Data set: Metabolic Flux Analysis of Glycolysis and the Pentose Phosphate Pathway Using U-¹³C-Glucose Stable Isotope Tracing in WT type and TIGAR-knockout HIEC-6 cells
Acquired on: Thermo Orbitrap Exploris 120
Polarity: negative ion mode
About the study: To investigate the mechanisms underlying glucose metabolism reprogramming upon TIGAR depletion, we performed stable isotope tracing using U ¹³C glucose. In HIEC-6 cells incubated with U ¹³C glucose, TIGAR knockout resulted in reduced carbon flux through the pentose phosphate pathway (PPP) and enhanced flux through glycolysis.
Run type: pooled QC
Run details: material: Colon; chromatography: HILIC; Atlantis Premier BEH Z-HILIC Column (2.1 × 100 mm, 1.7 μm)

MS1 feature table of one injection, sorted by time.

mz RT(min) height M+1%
576.0226 5.05 2.2e4 -
941.9812 5.05 2.1e4 -
625.2576 5.06 1.1e5 -
607.1842 5.06 5.4e4 -
435.1733 5.06 3.1e4 -
703.9445 5.06 2.5e4 -
574.9938 5.12 5.4e4 -
669.9525 5.12 5.0e4 -
656.9971 5.12 4.9e4 -
644.9910 5.12 4.8e4 -
509.0217 5.12 2.6e4 -
915.9631 5.12 2.4e4 -
456.9417 5.12 2.3e4 -
410.9873 5.13 7.8e4 16
645.9903 5.13 5.7e4 44
751.9557 5.13 4.8e4 -
833.9598 5.13 3.8e4 -
457.9403 5.13 3.7e4 -
447.0348 5.13 6.9e4 -
647.9595 5.13 3.6e4 -
635.0026 5.13 2.9e4 36
442.0171 5.13 2.9e4 -
739.0004 5.13 2.7e4 18
658.9442 5.13 2.7e4 48
563.9870 5.14 7.2e4 49
717.0058 5.14 2.5e4 -
729.9610 5.14 2.3e4 54
550.9492 5.14 2.2e4 -
668.9530 5.15 5.5e4 -
750.9562 5.15 4.1e4 -
575.9425 5.15 3.4e4 -
832.9602 5.15 2.8e4 -
552.9992 5.15 2.6e4 -
764.9104 5.15 2.4e4 62
541.9920 5.15 2.2e4 -
682.9046 5.16 2.3e4 66
600.8829 5.17 5.0e4 29
763.9104 5.17 2.8e4 -
681.9086 5.20 2.5e4 -
432.0443 5.22 2.3e4 -
